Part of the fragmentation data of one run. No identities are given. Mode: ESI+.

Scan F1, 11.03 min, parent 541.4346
181.083 (109),
189.166 (111),
261.124 (255),
265.187 (118),
267.001 (121),
279.133 (117),
360.320 (96),
371.161 (98),
400.277 (108),
401.276 (782),
402.276 (150),
459.170 (98),
538.553 (128),
541.428 (999)

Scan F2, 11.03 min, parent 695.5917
181.099 (226),
207.152 (495),
208.150 (289),
289.225 (805),
290.233 (493),
397.336 (292),
400.314 (338),
414.323 (237),
575.503 (237),
580.397 (300),
598.494 (296),
692.410 (424),
692.516 (999),
693.522 (455)

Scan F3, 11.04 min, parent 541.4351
175.018 (217),
179.992 (141),
208.090 (147),
261.121 (455),
261.165 (154),
262.124 (234),
278.897 (170),
393.201 (119),
401.281 (999),
402.277 (234),
420.276 (138),
489.463 (131),
539.543 (140),
541.431 (707)

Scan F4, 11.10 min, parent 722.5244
327.081 (110),
453.216 (419),
454.226 (95),
467.225 (33),
578.351 (44),
579.356 (678),
580.365 (281),
581.368 (88),
583.360 (51),
703.476 (47),
705.497 (999),
706.501 (500),
707.516 (124),
719.454 (35)

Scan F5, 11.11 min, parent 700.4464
215.043 (261),
271.109 (263),
327.079 (187),
355.066 (262),
431.138 (246),
453.218 (184),
479.240 (242),
557.283 (431),
579.358 (598),
589.485 (455),
683.421 (999),
684.433 (421),
685.421 (177),
685.546 (270)

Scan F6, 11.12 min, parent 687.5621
242.100 (90),
391.291 (98),
479.247 (140),
573.474 (105),
573.520 (85),
574.497 (91),
575.489 (95),
578.385 (78),
580.382 (98),
669.395 (80),
669.538 (81),
685.426 (186),
685.531 (87),
687.562 (999)

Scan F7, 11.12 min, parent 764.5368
239.095 (562),
299.056 (452),
300.059 (740),
301.058 (589),
357.072 (485),
358.066 (373),
360.026 (352),
361.024 (498),
417.035 (535),
579.362 (650),
705.498 (999),
706.505 (499),
725.535 (449),
726.544 (613)

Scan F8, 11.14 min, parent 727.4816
235.093 (21),
250.109 (52),
563.494 (24),
580.355 (44),
589.511 (24),
615.495 (26),
706.508 (47),
707.509 (42),
708.513 (27),
711.551 (16),
725.468 (33),
725.532 (39),
725.576 (34),
727.482 (999)

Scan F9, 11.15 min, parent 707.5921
375.299 (176),
393.309 (114),
394.296 (102),
411.320 (186),
412.325 (74),
429.328 (161),
453.218 (164),
454.216 (81),
579.359 (300),
580.359 (122),
704.560 (243),
705.400 (999),
705.497 (265),
707.588 (156)

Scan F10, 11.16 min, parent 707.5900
365.316 (64),
375.299 (91),
393.304 (67),
411.319 (282),
412.324 (99),
429.334 (80),
453.216 (140),
579.356 (242),
580.366 (141),
704.558 (194),
705.404 (999),
705.498 (175),
705.559 (78),
707.589 (225)

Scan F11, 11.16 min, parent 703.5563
322.165 (240),
327.076 (197),
375.303 (230),
411.320 (203),
429.326 (187),
453.221 (456),
563.505 (208),
579.360 (700),
580.366 (385),
589.479 (300),
590.482 (186),
683.424 (537),
684.424 (677),
703.560 (999)

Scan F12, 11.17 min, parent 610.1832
239.095 (311),
240.094 (114),
267.002 (117),
267.996 (94),
281.049 (181),
285.011 (438),
299.063 (302),
355.069 (999),
356.074 (107),
357.069 (212),
402.991 (90),
415.035 (102),
418.994 (108),
419.995 (100)

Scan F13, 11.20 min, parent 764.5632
225.048 (135),
299.057 (192),
417.038 (170),
418.030 (180),
453.214 (133),
579.358 (482),
705.399 (152),
705.503 (999),
706.396 (157),
706.500 (487),
707.498 (131),
725.540 (164),
726.529 (207),
762.505 (210)

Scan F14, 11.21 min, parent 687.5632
263.241 (243),
384.350 (210),
395.328 (241),
417.252 (243),
453.220 (251),
454.220 (231),
479.235 (400),
558.290 (229),
573.485 (338),
580.359 (245),
669.543 (214),
684.435 (290),
685.426 (706),
687.554 (999)

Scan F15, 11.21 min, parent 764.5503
225.041 (134),
285.041 (137),
361.026 (145),
417.030 (140),
453.217 (304),
478.007 (147),
566.334 (154),
579.359 (819),
705.386 (236),
705.506 (999),
706.497 (364),
707.497 (213),
725.536 (165),
726.544 (150)

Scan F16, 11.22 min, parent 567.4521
175.017 (348),
176.029 (105),
177.097 (77),
231.078 (999),
232.084 (168),
233.086 (113),
249.092 (218),
282.282 (164),
309.330 (144),
370.135 (109),
436.480 (102),
530.321 (77),
548.352 (76),
564.492 (114)

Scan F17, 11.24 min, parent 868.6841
209.129 (185),
299.065 (105),
307.262 (999),
308.269 (96),
440.273 (118),
704.557 (115),
745.429 (74),
784.553 (80),
803.040 (110),
807.026 (72),
852.567 (137),
864.585 (145),
865.092 (238),
865.556 (74)

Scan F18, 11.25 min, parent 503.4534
193.094 (102),
223.143 (999),
224.149 (61),
403.225 (37),
404.207 (73),
419.399 (77),
457.292 (53),
459.234 (99),
487.359 (164),
500.520 (60),
501.374 (76)

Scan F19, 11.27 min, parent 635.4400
228.104 (114),
243.135 (107),
304.295 (89),
305.249 (94),
362.350 (107),
368.382 (83),
436.144 (94),
439.336 (115),
471.284 (104),
576.544 (88),
584.581 (79),
620.419 (212),
632.442 (77),
635.441 (999)

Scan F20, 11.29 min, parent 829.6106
197.130 (70),
225.091 (75),
282.044 (72),
289.252 (73),
307.265 (225),
331.302 (81),
404.316 (118),
558.994 (80),
580.359 (104),
662.451 (77),
705.502 (167),
706.489 (103),
827.467 (96),
829.609 (999)

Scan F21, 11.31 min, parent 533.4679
243.204 (93),
251.954 (70),
277.284 (74),
281.291 (260),
282.279 (999),
293.258 (74),
299.306 (104),
357.110 (77),
365.102 (66),
509.962 (79),
517.483 (57),
524.330 (65),
531.477 (256),
533.461 (133)

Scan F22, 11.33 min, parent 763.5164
197.085 (191),
453.221 (379),
551.326 (232),
579.356 (507),
580.359 (537),
607.242 (147),
664.328 (171),
665.450 (198),
666.305 (178),
705.500 (999),
706.495 (595),
707.511 (250),
726.551 (283),
761.603 (165)

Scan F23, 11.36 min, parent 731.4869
235.097 (84),
495.260 (49),
551.333 (104),
607.389 (63),
615.490 (53),
647.420 (76),
663.450 (53),
664.443 (53),
686.437 (191),
687.449 (154),
727.479 (472),
728.484 (999),
729.483 (348),
729.577 (148)

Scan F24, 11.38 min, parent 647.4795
183.082 (174),
187.078 (317),
195.082 (118),
196.094 (115),
201.095 (158),
217.201 (137),
224.082 (139),
225.091 (999),
226.095 (307),
227.106 (258),
239.107 (123),
251.107 (537),
278.131 (129),
647.479 (134)

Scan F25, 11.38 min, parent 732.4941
175.063 (109),
310.290 (97),
482.304 (105),
495.274 (160),
551.330 (437),
607.391 (427),
608.400 (204),
663.464 (132),
727.479 (88),
728.483 (999),
729.483 (874),
729.567 (374),
730.488 (264),
730.591 (119)

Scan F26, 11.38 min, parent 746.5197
210.015 (205),
221.090 (354),
271.092 (217),
291.218 (166),
462.268 (174),
495.276 (341),
551.324 (372),
552.346 (333),
607.393 (335),
663.448 (380),
664.450 (188),
685.431 (999),
686.469 (186),
743.377 (205)

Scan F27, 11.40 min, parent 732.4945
322.063 (75),
551.323 (217),
607.390 (187),
608.401 (79),
615.503 (79),
663.464 (101),
688.450 (96),
719.508 (70),
728.485 (803),
729.397 (93),
729.486 (999),
729.562 (205),
729.748 (82),
730.497 (270)

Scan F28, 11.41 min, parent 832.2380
225.044 (175),
239.098 (344),
281.051 (144),
285.008 (147),
299.062 (785),
300.059 (165),
355.068 (999),
356.073 (275),
357.068 (191),
359.028 (260),
415.036 (168),
416.039 (131),
429.092 (125),
829.613 (178)

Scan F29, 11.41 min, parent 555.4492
253.153 (610),
261.120 (999),
270.026 (657),
313.258 (355),
315.188 (349),
355.076 (597),
356.070 (784),
358.061 (456),
401.283 (851),
402.275 (630),
415.300 (664),
416.307 (422),
473.325 (557),
553.851 (355)

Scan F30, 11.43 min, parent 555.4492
225.042 (136),
261.123 (270),
267.000 (200),
275.142 (110),
364.357 (128),
401.278 (432),
402.283 (124),
415.298 (629),
416.291 (162),
481.471 (98),
551.625 (166),
553.255 (200),
553.379 (210),
555.457 (999)

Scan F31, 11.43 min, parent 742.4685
167.999 (497),
224.118 (640),
236.134 (433),
452.320 (507),
489.354 (428),
551.327 (745),
578.521 (772),
603.523 (492),
619.391 (523),
685.432 (724),
708.527 (999),
739.563 (529),
740.472 (645),
740.554 (835)

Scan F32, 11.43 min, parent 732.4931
197.074 (46),
307.168 (48),
496.266 (47),
551.329 (70),
607.387 (72),
615.493 (79),
618.492 (45),
669.598 (48),
711.560 (43),
728.484 (702),
729.487 (999),
729.572 (222),
730.488 (414),
730.573 (210)

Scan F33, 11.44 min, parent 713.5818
175.020 (101),
179.095 (108),
217.160 (94),
317.211 (999),
318.216 (240),
352.270 (92),
375.267 (84),
479.227 (83),
544.556 (84),
594.369 (99),
697.452 (245),
710.545 (107),
711.624 (86),
713.590 (641)

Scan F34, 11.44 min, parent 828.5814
221.084 (99),
239.095 (505),
281.050 (186),
285.010 (185),
299.063 (484),
341.015 (126),
355.070 (999),
356.067 (160),
359.026 (298),
373.078 (114),
400.983 (190),
415.039 (333),
429.090 (244),
705.498 (188)

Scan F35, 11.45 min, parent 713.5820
211.110 (141),
215.081 (150),
251.163 (157),
317.206 (859),
318.216 (229),
467.230 (119),
557.286 (119),
571.321 (130),
619.388 (154),
697.448 (357),
698.496 (120),
711.500 (222),
711.564 (125),
713.578 (999)

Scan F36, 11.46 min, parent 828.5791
221.085 (95),
225.039 (246),
239.094 (365),
281.054 (161),
299.060 (470),
341.019 (143),
355.071 (999),
356.073 (198),
359.031 (164),
373.076 (113),
415.035 (214),
418.993 (102),
429.086 (196),
503.111 (91)

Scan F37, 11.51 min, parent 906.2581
221.087 (229),
225.041 (158),
239.093 (448),
281.054 (311),
299.060 (645),
341.014 (349),
355.072 (624),
356.071 (177),
359.031 (446),
360.025 (182),
415.030 (273),
429.089 (999),
430.090 (557),
489.052 (242)

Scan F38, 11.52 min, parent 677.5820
235.202 (129),
339.300 (176),
349.283 (536),
367.289 (198),
368.272 (167),
368.309 (106),
385.304 (999),
403.320 (267),
411.350 (180),
413.330 (119),
495.261 (295),
551.327 (393),
607.389 (331),
616.590 (110)

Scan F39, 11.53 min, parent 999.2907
281.049 (150),
299.064 (373),
355.067 (999),
356.069 (288),
357.067 (220),
359.030 (285),
361.024 (112),
371.104 (435),
372.104 (110),
373.081 (100),
429.089 (334),
430.085 (159),
431.087 (136),
445.119 (130)

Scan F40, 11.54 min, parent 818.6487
357.209 (85),
357.341 (114),
407.181 (95),
446.266 (95),
661.531 (147),
662.525 (131),
663.566 (89),
706.508 (182),
719.543 (86),
762.501 (79),
802.106 (137),
815.579 (135),
817.093 (77),
818.648 (999)

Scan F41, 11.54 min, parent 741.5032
221.071 (94),
309.275 (111),
327.333 (113),
393.212 (120),
399.252 (110),
551.503 (156),
599.490 (117),
615.487 (140),
659.419 (108),
661.457 (112),
695.317 (93),
710.548 (127),
739.426 (119),
741.501 (999)

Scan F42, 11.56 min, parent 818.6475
263.107 (125),
296.086 (119),
352.132 (110),
418.251 (115),
436.266 (111),
548.384 (135),
706.502 (137),
706.535 (137),
752.557 (110),
804.482 (103),
815.118 (160),
815.201 (138),
816.691 (135),
818.646 (999)

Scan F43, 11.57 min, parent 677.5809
263.242 (114),
331.271 (135),
349.285 (734),
367.300 (318),
368.281 (434),
368.340 (109),
385.303 (999),
386.289 (124),
395.324 (130),
403.311 (589),
551.329 (320),
607.393 (149),
674.545 (116),
675.582 (126)

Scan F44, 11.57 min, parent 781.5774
184.147 (88),
223.063 (118),
263.177 (76),
356.081 (79),
429.802 (86),
432.102 (84),
453.209 (92),
468.234 (103),
483.290 (130),
663.441 (81),
719.521 (111),
725.590 (83),
727.495 (243),
781.578 (999)

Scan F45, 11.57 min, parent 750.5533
186.137 (343),
201.030 (352),
261.225 (281),
355.327 (361),
356.262 (272),
455.291 (388),
693.407 (268),
734.245 (330),
747.546 (401),
747.625 (366),
748.485 (999),
748.606 (361),
748.757 (268),
750.553 (959)

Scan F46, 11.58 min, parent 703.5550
327.079 (242),
328.084 (79),
407.287 (56),
411.318 (185),
429.330 (132),
453.215 (351),
454.219 (93),
579.359 (639),
580.358 (202),
589.476 (134),
590.482 (100),
687.551 (72),
701.801 (64),
703.556 (999)

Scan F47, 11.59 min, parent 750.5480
173.075 (189),
194.154 (161),
223.098 (276),
273.121 (211),
296.190 (170),
297.091 (222),
325.362 (172),
517.453 (220),
579.351 (194),
634.876 (194),
706.491 (324),
713.539 (183),
748.478 (246),
750.545 (999)

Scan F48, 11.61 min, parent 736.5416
216.189 (176),
227.200 (150),
445.234 (157),
467.221 (143),
477.321 (154),
579.360 (266),
591.348 (137),
593.381 (533),
594.385 (242),
705.504 (154),
708.531 (249),
719.519 (999),
720.505 (364),
733.454 (130)

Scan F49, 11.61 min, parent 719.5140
215.039 (43),
251.048 (45),
327.086 (58),
453.218 (240),
454.222 (48),
577.510 (120),
579.362 (773),
580.363 (153),
593.378 (77),
594.388 (45),
705.498 (999),
706.505 (271),
717.574 (116),
719.512 (58)

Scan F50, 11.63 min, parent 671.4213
239.233 (212),
353.295 (145),
367.292 (148),
385.305 (268),
399.362 (173),
403.318 (166),
445.360 (145),
459.389 (159),
574.496 (198),
669.398 (146),
669.448 (182),
669.537 (227),
669.589 (271),
671.426 (999)

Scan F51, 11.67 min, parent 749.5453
197.078 (134),
198.088 (92),
283.272 (83),
300.287 (78),
311.292 (67),
312.283 (78),
364.165 (65),
406.295 (103),
663.404 (67),
705.501 (96),
706.518 (80),
747.471 (65),
747.666 (108),
749.546 (999)

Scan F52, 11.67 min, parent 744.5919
184.063 (82),
195.005 (113),
197.080 (399),
215.180 (77),
220.104 (98),
231.110 (81),
302.145 (93),
708.531 (103),
709.458 (77),
710.560 (83),
741.498 (900),
741.587 (107),
742.497 (999),
744.595 (138)

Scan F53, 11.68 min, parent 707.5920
365.316 (207),
375.303 (363),
393.310 (527),
394.293 (384),
411.323 (965),
429.331 (420),
430.333 (237),
453.213 (682),
579.357 (999),
580.366 (298),
704.555 (486),
705.499 (410),
705.554 (225),
707.586 (798)

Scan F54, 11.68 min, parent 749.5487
177.054 (28),
197.082 (52),
263.204 (32),
279.087 (76),
335.147 (37),
347.325 (43),
408.312 (29),
453.222 (32),
705.510 (40),
707.516 (37),
709.370 (30),
742.477 (28),
747.664 (29),
749.547 (999)

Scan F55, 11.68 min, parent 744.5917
177.130 (130),
195.001 (201),
197.081 (945),
241.121 (133),
251.121 (140),
289.190 (129),
339.180 (161),
515.240 (134),
593.478 (136),
681.542 (133),
740.554 (144),
741.500 (999),
741.566 (299),
742.492 (986)

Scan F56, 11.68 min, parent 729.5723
197.081 (67),
263.125 (45),
445.232 (35),
727.482 (999),
727.604 (71),
729.578 (111)

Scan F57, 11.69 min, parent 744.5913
182.051 (96),
197.079 (999),
198.083 (161),
231.098 (103),
271.110 (124),
284.142 (100),
349.248 (125),
375.290 (117),
586.415 (100),
709.548 (105),
741.494 (460),
741.995 (126),
742.498 (724),
742.562 (100)

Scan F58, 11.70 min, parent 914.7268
307.264 (999),
308.265 (373),
309.279 (363),
310.279 (207),
311.273 (161),
351.292 (111),
439.345 (151),
553.996 (141),
615.493 (81),
765.488 (117),
829.404 (107),
910.604 (111),
911.598 (87),
912.831 (87)

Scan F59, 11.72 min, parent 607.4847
175.024 (158),
208.105 (103),
215.048 (999),
252.177 (149),
257.247 (81),
271.112 (497),
286.211 (152),
289.118 (69),
290.115 (133),
307.199 (160),
323.131 (96),
521.471 (143),
568.476 (82),
605.421 (157)

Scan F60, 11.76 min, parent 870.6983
291.282 (66),
307.260 (755),
308.257 (153),
308.290 (59),
309.278 (999),
310.283 (160),
311.283 (83),
335.285 (57),
511.236 (54),
695.513 (65),
749.544 (56),
751.550 (61),
772.674 (77),
852.512 (125)

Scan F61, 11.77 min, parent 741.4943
195.003 (25),
218.051 (23),
264.128 (25),
411.359 (32),
572.348 (28),
580.370 (24),
694.504 (24),
697.481 (34),
708.531 (28),
709.562 (33),
720.511 (73),
739.473 (24),
739.561 (36),
741.496 (999)

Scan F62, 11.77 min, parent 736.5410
327.077 (90),
453.224 (64),
467.234 (49),
579.358 (126),
580.368 (111),
581.363 (53),
593.376 (412),
594.374 (181),
633.290 (56),
719.515 (999),
720.518 (577),
721.525 (79),
733.598 (54),
734.615 (99)

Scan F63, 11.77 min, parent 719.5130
239.254 (106),
327.082 (142),
435.259 (90),
453.209 (359),
454.216 (130),
579.357 (999),
580.372 (175),
593.373 (298),
594.376 (226),
657.623 (80),
705.499 (931),
706.507 (218),
717.570 (127),
719.515 (555)

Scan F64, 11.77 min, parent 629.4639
223.078 (98),
281.043 (91),
293.079 (93),
330.226 (101),
349.151 (131),
355.067 (125),
360.025 (97),
371.303 (122),
387.324 (111),
489.316 (336),
490.314 (341),
591.425 (102),
627.565 (134),
629.465 (999)

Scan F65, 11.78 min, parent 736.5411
335.149 (61),
453.222 (95),
454.219 (77),
467.231 (120),
579.363 (152),
580.355 (115),
593.375 (475),
594.368 (237),
708.534 (56),
719.514 (999),
720.516 (764),
721.529 (183),
733.628 (125),
735.002 (56)

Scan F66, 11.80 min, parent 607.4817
187.017 (111),
203.091 (111),
215.047 (999),
216.054 (103),
271.111 (546),
289.118 (151),
307.077 (93),
412.295 (93),
589.481 (46),
604.531 (139),
605.392 (93)

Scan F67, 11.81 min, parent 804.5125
283.264 (103),
307.261 (144),
311.296 (95),
579.370 (166),
605.366 (101),
683.419 (999),
684.424 (389),
709.433 (374),
710.448 (160),
749.528 (127),
787.480 (527),
788.489 (268),
789.497 (118),
802.572 (119)

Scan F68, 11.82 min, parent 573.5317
275.294 (111),
338.250 (75),
570.464 (82),
571.508 (137),
571.592 (82),
573.533 (999)

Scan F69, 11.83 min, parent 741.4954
195.001 (27),
249.082 (16),
455.229 (21),
577.513 (20),
594.378 (20),
599.491 (24),
697.496 (21),
708.557 (35),
720.513 (40),
721.531 (48),
722.505 (25),
739.412 (19),
739.597 (19),
741.492 (999)

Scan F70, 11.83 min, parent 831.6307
222.144 (37),
225.039 (30),
240.098 (28),
307.266 (32),
325.167 (30),
342.017 (34),
343.204 (33),
344.970 (26),
355.072 (47),
507.090 (27),
553.288 (26),
705.519 (35),
775.625 (31),
831.626 (999)

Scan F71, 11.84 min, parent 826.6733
177.088 (87),
225.042 (100),
259.995 (103),
267.034 (115),
291.272 (87),
307.263 (879),
308.261 (215),
309.277 (999),
310.285 (214),
310.323 (92),
359.021 (76),
527.979 (81),
714.495 (82),
824.647 (89)

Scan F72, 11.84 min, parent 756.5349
165.013 (103),
189.162 (95),
196.007 (110),
222.118 (130),
224.037 (999),
225.044 (205),
278.092 (100),
280.084 (96),
283.265 (241),
299.058 (113),
351.262 (102),
408.313 (155),
426.306 (95),
612.532 (134)

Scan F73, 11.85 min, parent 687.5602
267.000 (90),
355.071 (109),
356.072 (82),
359.027 (150),
360.034 (70),
391.290 (193),
573.474 (178),
574.478 (91),
630.471 (73),
669.548 (67),
670.559 (119),
685.432 (520),
685.552 (63),
687.561 (999)

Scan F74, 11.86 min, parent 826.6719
197.065 (93),
204.138 (101),
205.131 (154),
267.177 (104),
307.106 (107),
307.265 (999),
308.264 (147),
309.276 (431),
310.276 (161),
330.188 (95),
389.237 (173),
705.487 (115),
715.495 (101),
716.495 (156)

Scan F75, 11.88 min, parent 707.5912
365.314 (145),
375.296 (340),
393.307 (302),
411.322 (999),
411.354 (273),
412.322 (158),
429.331 (467),
591.489 (225),
703.565 (171),
704.561 (796),
705.457 (165),
705.504 (144),
705.564 (302),
707.592 (551)

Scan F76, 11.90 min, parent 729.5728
251.110 (77),
319.224 (145),
371.250 (87),
455.277 (75),
529.269 (94),
564.503 (79),
585.490 (111),
591.483 (76),
615.496 (376),
616.515 (89),
725.537 (88),
726.540 (254),
727.485 (999),
729.572 (582)

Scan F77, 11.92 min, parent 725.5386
402.240 (114),
453.206 (222),
454.217 (285),
563.522 (121),
579.365 (191),
580.359 (310),
595.396 (116),
615.495 (193),
683.457 (165),
705.485 (370),
706.510 (361),
712.555 (139),
721.476 (124),
725.538 (999)

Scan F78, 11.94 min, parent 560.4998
271.129 (78),
282.286 (93),
304.261 (73),
379.305 (43),
403.947 (56),
431.153 (65),
452.186 (65),
456.449 (66),
470.426 (61),
548.631 (38),
557.505 (85),
558.496 (50),
560.505 (999)

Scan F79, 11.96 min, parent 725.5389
235.092 (319),
320.223 (286),
321.278 (202),
371.265 (200),
513.345 (237),
563.510 (368),
585.491 (323),
587.479 (189),
615.500 (183),
705.500 (345),
706.503 (198),
711.538 (213),
723.591 (187),
725.530 (999)

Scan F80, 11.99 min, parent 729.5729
234.111 (75),
236.131 (77),
563.496 (117),
586.489 (121),
615.491 (136),
616.481 (90),
712.559 (69),
726.533 (215),
726.621 (169),
727.476 (416),
727.544 (147),
727.609 (84),
727.639 (82),
729.567 (999)

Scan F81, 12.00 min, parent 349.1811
236.108 (146),
347.196 (207),
349.183 (999)

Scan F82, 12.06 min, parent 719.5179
195.005 (151),
265.249 (130),
327.076 (195),
453.213 (289),
467.234 (88),
577.518 (999),
578.524 (679),
579.356 (303),
580.354 (88),
593.375 (372),
705.502 (86),
717.438 (516),
717.572 (215),
719.514 (410)

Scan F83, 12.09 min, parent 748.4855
195.004 (175),
239.235 (94),
265.257 (97),
589.517 (96),
603.529 (193),
604.540 (367),
605.542 (125),
611.501 (127),
745.556 (253),
745.609 (198),
745.676 (114),
746.556 (224),
746.603 (198),
748.482 (999)

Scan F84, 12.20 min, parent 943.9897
300.282 (212),
319.226 (160),
449.196 (228),
541.255 (319),
542.251 (273),
598.188 (178),
621.204 (173),
665.626 (160),
666.630 (206),
682.630 (999),
683.629 (652),
728.530 (156),
792.914 (181),
801.334 (158)

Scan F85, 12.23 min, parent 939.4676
325.260 (50),
343.253 (55),
364.974 (75),
462.216 (65),
597.191 (999),
598.187 (252),
599.192 (85),
682.623 (112),
683.634 (53),
701.674 (55),
845.408 (53),
847.416 (251),
848.417 (75),
849.425 (81)

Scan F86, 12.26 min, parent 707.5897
234.234 (134),
282.280 (193),
375.291 (172),
411.321 (418),
412.317 (277),
416.788 (133),
429.325 (168),
475.345 (127),
563.501 (999),
564.504 (626),
576.138 (146),
631.597 (143),
698.345 (129),
707.590 (246)

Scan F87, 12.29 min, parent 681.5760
235.204 (152),
339.300 (151),
349.285 (233),
350.291 (181),
367.297 (385),
385.304 (999),
386.312 (166),
403.320 (604),
411.355 (151),
439.386 (141),
536.791 (146),
646.547 (187),
663.567 (141),
681.585 (555)

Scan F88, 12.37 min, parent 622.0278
219.953 (194),
278.932 (176),
387.753 (142),
395.980 (136),
416.991 (168),
419.483 (186),
458.677 (165),
463.186 (172),
467.346 (146),
475.995 (249),
478.010 (167),
517.174 (160),
539.997 (241),
622.021 (999)

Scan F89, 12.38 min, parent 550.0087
214.927 (877),
300.830 (707),
330.962 (845),
342.057 (885),
359.134 (731),
433.487 (666),
451.270 (959),
457.752 (699),
458.425 (999),
467.109 (674),
471.490 (723),
480.066 (804),
507.666 (975),
517.231 (739)

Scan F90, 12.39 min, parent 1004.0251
250.950 (63),
314.869 (82),
374.819 (62),
382.964 (82),
389.048 (81),
481.806 (57),
501.764 (62),
787.460 (60),
789.294 (60),
838.432 (128),
849.012 (92),
943.984 (999),
944.160 (83),
944.979 (176)

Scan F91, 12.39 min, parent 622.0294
291.930 (97),
366.809 (113),
431.943 (126),
437.747 (118),
448.964 (137),
497.823 (106),
508.196 (99),
514.920 (100),
519.998 (92),
523.239 (94),
533.725 (97),
540.007 (317),
563.122 (97),
622.030 (999)

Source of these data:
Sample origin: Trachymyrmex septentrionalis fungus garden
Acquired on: maXis
Sample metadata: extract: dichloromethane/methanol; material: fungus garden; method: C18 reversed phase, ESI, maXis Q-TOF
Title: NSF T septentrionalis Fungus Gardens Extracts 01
